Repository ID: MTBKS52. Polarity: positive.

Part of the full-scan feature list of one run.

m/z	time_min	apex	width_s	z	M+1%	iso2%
452.245	11.27	1.3e2	5	-	-	-
520.337	11.28	4.2e3	6	-	-	-
521.347	11.28	1.6e3	5	1	19	4
633.209	11.32	1.4e2	6	-	-	-
579.291	11.33	6.0e2	5	1	32	13
561.282	11.33	1.2e2	5	1	44	-
632.207	11.33	1.1e2	5	-	-	-
635.212	11.34	1.9e2	6	-	-	-
560.391	11.36	1.6e2	4	1	27	-
546.375	11.36	1.1e2	4	-	-	-
353.273	11.37	6.3e2	5	1	27	-
497.320	11.37	2.3e2	4	1	35	-
261.225	11.37	1.5e2	5	-	-	-
532.353	11.37	1.4e2	5	-	-	-
537.311	11.37	2.0e2	6	-	-	-
337.282	11.38	9.9e1	7	1	23	-
522.290	11.39	6.6e2	6	1	29	-
478.291	11.48	2.9e3	6	-	-	-
479.300	11.48	8.6e2	5	1	19	-
460.292	11.48	1.3e2	5	-	-	-
487.252	11.49	6.9e2	6	1	27	-
982.561	11.49	3.2e2	4	1	50	49
983.552	11.49	1.6e2	5	-	-	-
333.247	11.50	3.9e2	6	1	21	-
469.242	11.50	3.8e2	5	1	25	-
505.263	11.50	1.3e2	6	1	46	-
1009.524	11.50	1.2e2	4	1	47	-
489.266	11.51	1.0e2	7	-	-	-
334.255	11.51	9.8e1	7	-	-	-
1011.539	11.51	9.8e1	5	1	55	54
1024.607	11.52	1.0e2	4	1	54	-
507.280	11.53	1.3e2	5	1	43	-
520.332	11.53	4.6e3	3	-	-	-
521.346	11.53	1.8e3	6	1	18	-
335.262	11.53	5.6e2	7	-	-	-
336.270	11.53	1.3e2	5	-	-	-
1039.683	11.53	1.1e2	4	1	63	-
452.245	11.54	1.3e2	4	-	-	-
537.310	11.61	4.0e2	6	1	33	-
560.387	11.61	3.3e2	5	1	34	10
546.370	11.61	2.2e2	6	1	31	-
1051.632	11.61	1.7e2	4	1	54	26
568.247	11.61	1.2e2	6	-	-	-
544.284	11.61	1.1e2	4	2	58	-
353.269	11.62	1.2e3	5	-	-	-
354.278	11.62	3.1e2	6	1	17	-
261.226	11.62	3.1e2	5	-	-	-
532.352	11.62	3.0e2	3	1	36	-
579.290	11.62	2.8e2	6	1	29	14
543.285	11.62	1.9e2	4	2	47	-
497.318	11.62	1.3e2	6	1	33	11
568.238	11.62	1.1e2	4	-	-	-
542.290	11.62	9.3e1	4	-	-	-
597.309	11.72	1.6e2	6	-	-	-
337.279	11.73	2.9e2	6	1	30	-
279.236	11.78	3.1e2	6	1	23	-
522.289	11.80	3.7e2	6	1	25	-
454.299	11.81	9.9e1	6	-	-	-
496.346	11.87	2.9e2	4	1	32	-
335.263	11.92	3.3e2	6	-	-	-
433.240	11.92	1.2e2	8	1	29	-
489.270	11.93	1.7e2	7	1	25	-
528.419	12.01	1.4e2	6	-	-	-
313.252	12.02	9.4e1	5	1	29	-
484.390	12.03	2.5e2	5	1	26	-
484.394	12.04	2.1e2	4	1	30	-
445.317	12.04	1.9e2	6	1	26	-
468.396	12.04	1.1e2	7	1	26	7
423.336	12.04	1.1e2	6	-	-	-
291.258	12.04	1.1e2	7	-	-	-
440.365	12.05	2.6e2	6	-	-	-
336.295	12.05	1.1e2	4	-	-	-
396.338	12.06	1.8e2	6	-	-	-
410.354	12.06	1.5e2	7	-	-	-
335.281	12.07	3.6e2	4	-	-	-
401.292	12.07	3.2e2	6	1	23	-
357.267	12.07	2.1e2	6	1	28	-
379.311	12.07	2.1e2	6	-	-	-
424.365	12.07	1.9e2	6	1	25	-
454.297	12.13	9.4e2	6	1	25	-
496.339	12.19	2.4e3	6	1	29	-
498.358	12.19	1.5e2	6	1	21	-
579.301	12.21	1.9e2	6	-	-	-
522.360	12.24	7.4e2	6	1	31	-
480.319	12.46	1.4e2	4	1	24	-
480.313	12.49	1.3e2	6	1	25	-
522.360	12.52	8.5e2	6	1	29	7
337.277	12.97	5.3e2	7	1	26	-
509.291	12.97	1.5e2	8	-	-	-
711.477	13.00	2.6e2	12	1	48	13
873.533	13.01	2.4e2	11	-	-	-
659.371	13.02	1.3e2	9	1	40	-
465.728	13.07	9.9e1	13	-	-	-
531.410	13.08	3.6e2	13	1	39	10
890.560	13.08	1.6e2	12	1	58	22
895.515	13.08	1.6e2	10	-	-	-
466.224	13.09	9.7e1	13	1	30	-
549.421	13.10	2.0e2	12	1	41	-
465.226	13.10	1.9e2	13	-	-	-
353.276	13.14	1.1e2	6	-	-	-
417.246	13.23	1.4e2	9	1	25	-
337.277	13.24	3.5e2	12	1	26	-
353.273	13.36	1.1e2	4	-	-	-
491.287	13.53	9.2e1	10	-	-	-
539.197	13.56	2.4e2	13	-	-	-
312.266	13.58	3.5e2	12	-	-	-
465.266	13.59	6.4e2	10	1	27	5
1021.463	13.59	1.3e2	4	1	48	49
311.256	13.60	1.4e3	12	-	-	-
447.256	13.60	4.5e2	11	1	29	-
965.548	13.60	4.4e2	8	1	53	18
541.194	13.60	1.0e2	13	-	-	-
483.278	13.61	2.6e2	10	1	29	7
505.261	13.61	2.3e2	12	-	-	-
270.102	13.61	1.5e2	11	-	-	-
302.982	13.61	1.4e2	13	-	-	-
336.331	13.75	1.3e2	8	-	-	-
524.381	13.78	1.9e2	5	1	30	-
337.280	14.07	1.2e2	6	-	-	-
263.244	14.08	1.2e2	6	-	-	-
263.240	14.09	1.4e2	4	-	-	-
352.326	14.13	1.5e2	6	-	-	-
337.153	14.14	1.6e2	5	-	-	-
279.231	14.15	8.6e2	4	-	-	-
335.156	14.15	3.8e2	5	-	-	-
280.240	14.15	2.1e2	5	-	-	-
756.535	14.22	8.2e2	6	1	46	13
497.318	14.22	4.3e2	6	1	35	8
1095.175	14.22	2.1e2	6	-	-	-
730.502	14.22	1.2e2	9	-	-	-
733.458	14.22	1.5e3	8	1	42	14
335.263	14.22	3.8e2	7	1	29	-
271.091	14.22	1.7e2	6	-	-	-
742.513	14.23	3.6e2	6	1	44	-
1094.676	14.24	1.6e2	6	-	-	-
749.436	14.24	1.1e2	7	-	-	-
711.476	14.25	1.7e3	8	1	43	11
728.503	14.25	6.7e2	8	1	45	-
739.436	14.25	6.4e2	8	2	78	-
693.466	14.25	2.6e2	8	1	43	-
738.442	14.25	1.1e2	5	2	70	-
531.406	14.26	2.4e3	8	1	38	-
549.420	14.26	1.3e3	8	1	36	10
385.198	14.26	2.3e2	9	2	45	-
1095.675	14.26	2.2e2	7	2	70	-
384.198	14.27	4.1e2	9	2	47	-
271.195	14.27	2.7e2	8	1	18	-
337.277	14.27	1.2e2	10	-	-	-
813.406	14.28	2.1e2	9	1	40	51
433.250	14.28	1.4e2	6	1	28	-
353.276	14.28	1.1e2	5	1	28	-
767.398	14.29	1.6e2	8	1	55	52
263.241	14.29	1.3e2	5	1	24	-
599.419	14.30	5.5e2	6	-	-	-
617.429	14.30	4.2e2	6	1	41	12
583.425	14.30	3.4e2	4	1	47	14
633.424	14.30	3.3e2	7	1	57	-
672.443	14.30	1.3e2	6	-	-	-
565.408	14.30	1.2e2	5	-	-	-
600.421	14.31	2.8e3	5	1	54	14
615.413	14.31	1.7e2	6	-	-	-
581.408	14.31	1.4e2	5	1	49	-
565.415	14.32	9.9e1	4	1	42	-
616.421	14.33	2.2e2	7	-	-	-
139.991	14.38	9.1e1	50	-	-	-
270.100	14.59	2.1e2	20	-	-	-
311.262	14.61	3.8e2	18	1	25	-
505.260	14.61	3.0e2	23	1	26	-
541.197	14.61	1.4e2	19	1	33	-
465.265	14.62	1.2e3	18	-	-	-
447.254	14.62	1.1e3	19	1	26	-
256.265	14.62	4.3e2	6	-	-	-
539.199	14.62	2.8e2	21	-	-	-
271.101	14.62	1.0e2	10	2	32	-
965.551	14.63	2.3e2	13	1	50	-
257.272	14.63	9.7e1	4	-	-	-
483.279	14.64	1.2e2	18	-	-	-
466.271	14.65	2.9e2	18	-	-	-
271.097	14.66	1.0e2	15	-	-	-
637.314	14.67	6.2e2	4	1	37	10
682.372	14.67	1.8e2	5	1	40	-
654.346	14.67	1.1e2	5	-	-	-
737.379	14.67	1.0e2	4	-	-	-
726.488	14.69	2.3e2	11	1	40	14
731.445	14.70	3.8e2	11	1	52	-
529.396	14.70	2.6e2	6	1	49	8
754.526	14.70	1.3e2	6	1	46	-
732.457	14.78	1.1e2	5	-	-	-
509.437	14.81	9.5e1	4	-	-	-
873.527	14.83	1.1e2	5	1	49	-
282.283	14.87	3.0e2	5	1	20	-
541.206	14.96	1.2e2	13	-	-	-
354.341	14.99	1.1e2	4	-	-	-
337.173	15.00	3.5e2	5	1	25	47
282.284	15.00	1.3e2	9	-	-	-
621.278	15.08	2.1e2	4	1	38	-
533.426	15.09	1.0e2	6	-	-	-
713.495	15.09	9.3e1	3	-	-	-
735.476	15.09	2.5e2	8	1	44	15
308.300	15.10	1.5e2	4	1	25	-
